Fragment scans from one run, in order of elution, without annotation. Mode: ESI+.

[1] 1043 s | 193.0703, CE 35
m/z (Th) = 128.9140,137.0376,146.8925,156.9158,175.0009,176.0771
rel. int. = 10,3,100,45,38,4

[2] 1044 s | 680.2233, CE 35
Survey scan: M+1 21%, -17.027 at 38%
m/z (Th) = 238.1405,280.2935,281.2740,298.9827,307.1120,313.2812,337.1394,341.0026,364.0550,364.8786,436.8653,454.6596,470.6647,472.3471,473.0145,488.3387,496.7676,497.9094,527.9869,529.6358,530.5663,566.7086,581.7812,644.0242,644.9918,662.2967
rel. int. = 15,11,5,79,42,5,12,40,14,100,6,15,5,11,6,24,21,14,13,14,27,12,10,10,15,49

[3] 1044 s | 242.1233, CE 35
m/z (Th) = 84.0086,128.0282,129.1241,144.0026,145.1563,164.0652,168.1798,172.2227,176.8873,183.0991,184.9477,189.0286,195.9790,197.0982,198.1952,200.8873,205.9943,206.9182,213.2682,214.1536,223.9842,224.9527
rel. int. = 17,20,10,20,6,3,3,4,5,13,3,7,100,28,3,5,3,11,6,9,75,39

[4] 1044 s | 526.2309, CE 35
m/z (Th) = 210.0666,276.8129,286.9482,318.0189,329.1168,333.7859,344.0129,346.8710,355.1556,363.8784,365.2786,392.0150,397.4057,428.3466,432.4518,477.5384,481.2805,506.0613,507.5562,508.2484
rel. int. = 29,30,67,23,47,36,25,55,35,44,25,68,25,100,59,77,92,34,55,34

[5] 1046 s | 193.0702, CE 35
m/z (Th) = 129.0072,146.9238,156.8801,174.9496
rel. int. = 6,100,49,34

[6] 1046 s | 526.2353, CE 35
m/z (Th) = 302.0504,303.6866,333.0814,334.0056,344.1595,363.7607,365.1373,382.1746,387.6750,397.3464,428.2196,437.4882,463.0401,467.9009,479.7153,490.7961,497.0201,508.1398
rel. int. = 20,10,21,50,31,15,100,60,24,72,18,13,12,20,44,25,21,34

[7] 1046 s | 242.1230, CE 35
m/z (Th) = 69.9251,84.0174,123.9358,126.0969,128.0374,129.0826,144.1224,145.0719,149.8224,168.0658,169.1607,169.9317,176.9925,182.9598,187.9785,188.8477,196.0860,197.1085,213.8638,223.8933,224.9297
rel. int. = 4,22,4,4,38,13,19,5,3,5,3,5,10,28,4,7,94,40,11,100,70

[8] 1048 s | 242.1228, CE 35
m/z (Th) = 83.9862,126.1340,128.0330,129.1274,144.1641,144.8799,151.9562,160.2110,168.0274,176.9793,183.0481,186.1439,189.1207,196.0430,197.0962,201.0054,213.2066,214.1393,223.9352,225.0212
rel. int. = 19,5,28,16,16,5,4,4,5,7,35,4,3,100,49,7,6,8,74,43

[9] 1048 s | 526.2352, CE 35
m/z (Th) = 244.0231,267.0808,270.1003,299.9938,347.2639,364.0860,379.3789,384.0198,392.0678,397.0786,420.8581,426.1321,428.1126,434.0606,438.2130,453.9216,467.0765,479.8029,481.1860,501.7240,507.9513
rel. int. = 24,17,12,30,28,79,50,25,100,99,14,12,70,13,43,15,19,20,20,20,31

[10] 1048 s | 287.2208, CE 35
m/z (Th) = 123.9526,124.9874,144.9702,163.0987,171.0058,174.8706,177.0580,185.1936,187.0243,197.1017,198.0952,199.0745,202.9823,206.1579,215.1354,216.9690,222.8944,225.0614,226.8365,240.9794,243.0444,250.9843,258.7903,268.8040,270.1189,278.1574
rel. int. = 52,40,8,3,5,10,15,4,6,10,5,16,23,9,5,3,18,24,9,28,5,11,4,100,7,12

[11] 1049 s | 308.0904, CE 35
m/z (Th) = 161.9507,178.9411,232.9820,261.9451,290.1422
rel. int. = 22,100,13,3,9

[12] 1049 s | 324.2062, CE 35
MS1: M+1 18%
m/z (Th) = 212.1134,268.1298
rel. int. = 3,100

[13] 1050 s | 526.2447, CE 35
m/z (Th) = 303.9194,333.9534,336.7428,350.1105,362.0362,363.2642,364.1575,364.9754,371.7463,390.0051,391.9631,397.1584,412.0304,414.0701,420.0634,421.6613,426.2875,428.0510,430.0992,432.1232,465.3112,479.9041,481.5252,482.2188,490.0452,494.1027,508.3274
rel. int. = 7,38,8,21,12,11,10,32,15,9,35,27,9,5,16,14,9,100,23,11,18,41,10,13,19,11,22

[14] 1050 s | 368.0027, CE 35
m/z (Th) = 163.9955,170.0604,180.9966,188.0499,233.9720,239.0179,247.9390,260.0753,277.9487,293.1917,308.0777,324.0600,326.3561,350.0584
rel. int. = 5,23,6,40,22,4,14,3,7,5,10,100,8,9

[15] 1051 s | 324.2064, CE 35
m/z (Th) = 268.1328
rel. int. = 100

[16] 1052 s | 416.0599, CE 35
m/z (Th) = 197.9453,251.9049,277.8804,290.0740,292.2629,294.0464,296.0272,319.9664,326.0927,369.1121,371.2229,398.2432
rel. int. = 5,8,5,3,6,4,100,9,50,3,6,4

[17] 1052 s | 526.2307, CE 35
m/z (Th) = 165.9157,244.0889,267.0911,274.0803,303.6852,334.0887,363.9275,380.2883,384.8757,391.9300,397.1031,399.8417,422.1178,428.0620,436.2575,448.7422,464.2102,465.8621,472.7329,473.9277,479.8324,481.0836,484.3278,486.7958,507.7257,508.4017
rel. int. = 16,40,24,47,21,76,31,14,23,9,63,22,14,100,11,34,28,83,31,43,38,13,59,29,31,17

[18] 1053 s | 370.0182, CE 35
m/z (Th) = 145.0641,162.2099,165.0494,170.0863,170.9207,188.1236,208.0908,250.0387,254.2971,261.8721,273.8206,279.8907,282.2348,283.8449,289.0014,303.0100,306.0872,308.0265,308.8480,309.9238,323.9597,325.0840,326.1363,327.3789,328.2277,334.7099,341.8541,352.0164
rel. int. = 8,5,8,8,4,4,11,17,4,4,6,19,20,4,32,6,5,15,11,42,8,12,100,16,5,9,7,58

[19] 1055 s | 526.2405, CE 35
m/z (Th) = 179.0926,212.0590,300.1979,308.0386,316.8112,333.9425,347.1974,350.1738,355.2912,364.1531,365.1161,374.1357,391.0462,396.9761,427.9844,432.0645,445.0393,466.8374,470.4374,479.5673,482.0353,508.2027,509.6804
rel. int. = 20,9,15,7,9,15,9,40,24,22,53,26,32,100,10,13,24,22,13,35,19,21,45

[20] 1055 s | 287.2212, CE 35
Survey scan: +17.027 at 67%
m/z (Th) = 123.9661,125.0388,141.0305,144.9723,162.8142,174.9292,176.9758,181.0628,186.9961,193.0072,196.9749,199.1671,201.9677,203.0276,206.1609,213.0118,222.9083,224.9753,241.0120,243.1642,245.8969,251.1421,259.0903,260.0934,263.8884,268.9243,270.1550,277.9720
rel. int. = 44,61,15,9,6,29,29,5,6,6,19,17,6,30,7,10,8,32,47,9,13,14,25,8,9,100,26,9

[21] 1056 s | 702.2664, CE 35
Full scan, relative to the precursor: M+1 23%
m/z (Th) = 403.0819,534.8220,539.8713,567.6562,643.2618,655.9753,684.0938
rel. int. = 16,19,45,47,54,13,100

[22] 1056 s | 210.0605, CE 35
m/z (Th) = 175.0354,192.9287
rel. int. = 5,100

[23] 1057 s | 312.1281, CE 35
m/z (Th) = 130.0503,147.0103,165.0218,181.1458,182.9882,267.0212,270.8399,294.0698,295.0416
rel. int. = 7,4,7,6,100,4,40,13,6

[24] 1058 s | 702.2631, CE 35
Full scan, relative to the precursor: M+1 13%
m/z (Th) = 410.8931,536.2097,537.3022,626.1206
rel. int. = 14,100,11,12

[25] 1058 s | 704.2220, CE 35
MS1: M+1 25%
m/z (Th) = 201.0652,219.0867,243.1014,287.1854,302.9313,304.9941,322.2629,329.2894,346.7423,359.7308,364.9358,375.0948,415.2826,431.3209,433.2040,450.9122,475.4079,485.1672,493.1642,498.0734,519.4770,520.3151,521.0634,538.8499,613.3665,651.3767,667.9013,668.7068
rel. int. = 7,59,7,17,12,9,10,14,15,8,100,5,6,5,4,24,5,5,4,6,5,9,35,5,9,11,4,8

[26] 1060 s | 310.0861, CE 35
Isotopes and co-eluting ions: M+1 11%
m/z (Th) = 164.0100,180.9689,235.1103,292.0768,293.1336
rel. int. = 24,100,18,9,4

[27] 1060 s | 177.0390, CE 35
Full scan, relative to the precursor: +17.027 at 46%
m/z (Th) = 128.9232,140.9311,158.8097
rel. int. = 7,100,5

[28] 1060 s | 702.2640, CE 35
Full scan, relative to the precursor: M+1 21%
m/z (Th) = 512.1558,570.1468,655.9661,684.3630
rel. int. = 78,100,81,69

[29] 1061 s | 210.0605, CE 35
m/z (Th) = 174.8095,192.8635
rel. int. = 5,100

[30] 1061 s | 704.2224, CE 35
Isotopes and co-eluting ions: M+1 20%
m/z (Th) = 208.7834,219.0797,241.1469,260.1267,269.1351,287.0078,298.9991,304.7185,322.2470,329.0479,347.0191,364.9273,382.6568,432.2724,433.1859,450.9463,502.9624,511.0204,521.0001,538.7295,539.3651,613.5659,650.8721,666.1979,668.2196
rel. int. = 5,65,8,4,4,29,4,5,4,21,34,100,8,4,4,11,6,5,27,5,5,3,13,6,4

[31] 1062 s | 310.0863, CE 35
m/z (Th) = 163.9077,180.9542,235.0633,292.0829
rel. int. = 25,100,17,9

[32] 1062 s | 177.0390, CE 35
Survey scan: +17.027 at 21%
m/z (Th) = 94.9149,128.9540,140.9251
rel. int. = 4,6,100

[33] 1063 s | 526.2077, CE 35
m/z (Th) = 166.1257,213.9441,289.9504,300.2636,303.2755,304.0444,328.7937,332.0401,337.0342,349.9446,365.3055,371.2590,380.0872,392.0884,394.7219,396.9844,401.8220,421.9499,428.0170,430.1744,454.6927
rel. int. = 16,9,16,39,10,11,18,10,40,41,14,16,22,13,100,56,17,29,43,9,40

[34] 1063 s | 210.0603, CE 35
m/z (Th) = 174.9723,192.8140
rel. int. = 5,100

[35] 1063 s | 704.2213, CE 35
m/z (Th) = 205.2101,218.8798,241.1767,243.2420,251.1295,286.8094,329.2979,334.8077,347.1066,362.1489,364.8434,433.1343,451.0110,504.5972,520.3865,521.0685,538.1395,633.1849,685.8764
rel. int. = 4,42,3,4,4,10,4,7,43,11,100,5,12,3,7,8,7,7,4

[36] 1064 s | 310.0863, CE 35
m/z (Th) = 164.0064,180.9883,234.9627,291.9256
rel. int. = 24,100,15,11

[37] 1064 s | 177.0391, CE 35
m/z (Th) = 94.9607,128.9656,140.8959,158.9587
rel. int. = 5,7,100,4

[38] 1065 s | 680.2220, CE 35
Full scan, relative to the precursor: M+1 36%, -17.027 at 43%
m/z (Th) = 255.1245,270.1688,273.1696,281.0435,299.1344,304.6901,305.3467,306.6674,313.0013,322.9987,338.8450,365.3517,410.9402,453.0792,453.9764,454.6628,459.8282,470.7690,472.5017,495.9733,497.6923,530.2656,530.8691,579.9766,582.1808,645.0501,662.5748
rel. int. = 39,10,16,25,30,41,22,44,10,16,28,36,12,42,33,21,15,44,27,67,15,100,20,14,22,46,99

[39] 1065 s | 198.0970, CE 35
m/z (Th) = 66.9825,68.9273,70.9841,72.0251,78.9449,81.0018,82.9790,85.8799,92.8726,94.9919,96.8547,99.8502,106.9787,109.0579,109.9049,110.9920,114.0126,120.9720,125.0156,128.0688,135.0979,139.0627,156.1381,163.0228,170.0682,179.9800,180.8931,189.0535
rel. int. = 15,48,13,13,22,45,95,20,46,50,91,39,53,14,10,38,32,49,22,25,12,13,17,33,10,100,12,14

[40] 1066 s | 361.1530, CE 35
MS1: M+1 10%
m/z (Th) = 127.0124,145.0220,181.2203,198.0811,271.0055,273.1153,283.2763,289.9556,296.3004,301.2309,305.1689,314.9683,317.1356,324.9472,325.8365,342.3533,343.0783,343.8586
rel. int. = 3,4,5,4,7,4,4,19,6,12,4,9,9,20,100,6,76,79

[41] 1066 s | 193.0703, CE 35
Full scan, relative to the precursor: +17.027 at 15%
m/z (Th) = 128.9526,138.9866,147.0116,156.8273,163.0004,164.9830,174.9541
rel. int. = 8,4,100,56,4,13,47

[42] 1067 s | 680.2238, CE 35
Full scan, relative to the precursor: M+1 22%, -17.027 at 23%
m/z (Th) = 235.9643,255.0968,298.7328,306.9764,322.7696,363.1984,365.1689,425.5029,427.9000,429.9351,445.9908,470.7263,472.5400,498.1110,530.1747,615.9946,636.5644,643.7560,662.1143,662.8315
rel. int. = 16,21,67,55,24,19,100,40,10,26,13,41,26,6,26,11,9,14,56,31

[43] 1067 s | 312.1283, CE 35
m/z (Th) = 130.0190,147.0655,165.0517,181.2169,182.8666,266.3123,270.8916,276.9972,284.2427,294.0898,294.9812
rel. int. = 9,5,9,4,100,4,34,3,5,13,6

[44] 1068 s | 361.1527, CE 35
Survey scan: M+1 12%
m/z (Th) = 180.9397,187.0488,198.1042,211.1053,270.9148,288.9456,290.1463,299.3495,301.1025,308.0945,315.2982,316.7061,324.8889,325.9010,340.9536,343.0435,343.9158
rel. int. = 4,3,10,4,4,3,14,7,5,10,6,12,16,97,3,100,60

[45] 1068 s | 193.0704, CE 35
m/z (Th) = 128.9290,138.9065,146.9070,156.9368,163.0683,165.0410,174.9010
rel. int. = 8,3,100,49,5,5,34

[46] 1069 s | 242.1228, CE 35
m/z (Th) = 83.9969,84.9887,97.9749,122.0174,127.0292,128.0072,129.1318,144.0862,145.0957,151.9934,168.0450,169.1060,177.0105,183.0082,189.0835,196.0961,197.0328,197.9700,200.9014,206.0535,206.8973,209.9641,214.1334,221.2476,224.0112,224.8491
rel. int. = 23,15,8,6,7,26,18,25,8,4,8,4,12,30,5,100,33,4,11,11,14,6,14,3,91,63

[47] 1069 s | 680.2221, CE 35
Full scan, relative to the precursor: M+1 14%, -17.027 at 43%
m/z (Th) = 203.0789,254.9509,269.2384,270.2269,281.2745,286.9580,306.9544,322.7720,339.1634,437.3758,454.2144,455.0806,459.9646,470.8476,472.6959,479.4795,495.2332,530.7408,634.2142,643.8986,660.8938,662.4808,663.3871
rel. int. = 11,14,44,8,23,28,90,36,28,27,42,21,35,35,20,10,14,9,9,76,8,100,27

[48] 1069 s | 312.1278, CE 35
m/z (Th) = 129.9856,147.0024,165.0414,181.0554,182.9777,270.8177,284.2422,294.1225,295.0778
rel. int. = 10,6,11,4,100,26,5,14,5

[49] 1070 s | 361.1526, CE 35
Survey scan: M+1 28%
m/z (Th) = 181.0065,198.0850,199.1271,208.9928,211.1572,273.0385,289.1925,289.9241,292.8737,299.2784,301.0090,307.3693,308.0559,325.2476,325.8765,343.0335,343.9222,351.3285
rel. int. = 4,3,5,3,6,8,3,15,3,3,8,12,8,21,100,58,73,3

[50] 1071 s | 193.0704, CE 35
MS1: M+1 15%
m/z (Th) = 116.9213,128.9223,137.0379,147.0036,156.9451,174.9802,176.0310
rel. int. = 3,7,3,100,47,37,4

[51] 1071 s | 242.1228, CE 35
m/z (Th) = 80.1009,84.0075,121.1391,128.0638,129.0764,129.9541,143.9855,144.9243,168.1371,177.0263,183.0674,185.1917,188.8425,196.0597,197.1280,211.8211,214.2637,223.9679,224.9009
rel. int. = 3,25,3,17,8,4,11,7,11,5,14,3,7,67,43,3,10,100,33

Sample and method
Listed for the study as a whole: Petroselinum crispum, blank sample
Instrument: LTQ-FT (Thermo Fisher Scientific)
Run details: treatment: greenhouse grown, 34S labeled; organism: Petroselinum crispum; cultivar: Paramount; tissue: shoot
Title: LC-MS analysis of parsley
Repository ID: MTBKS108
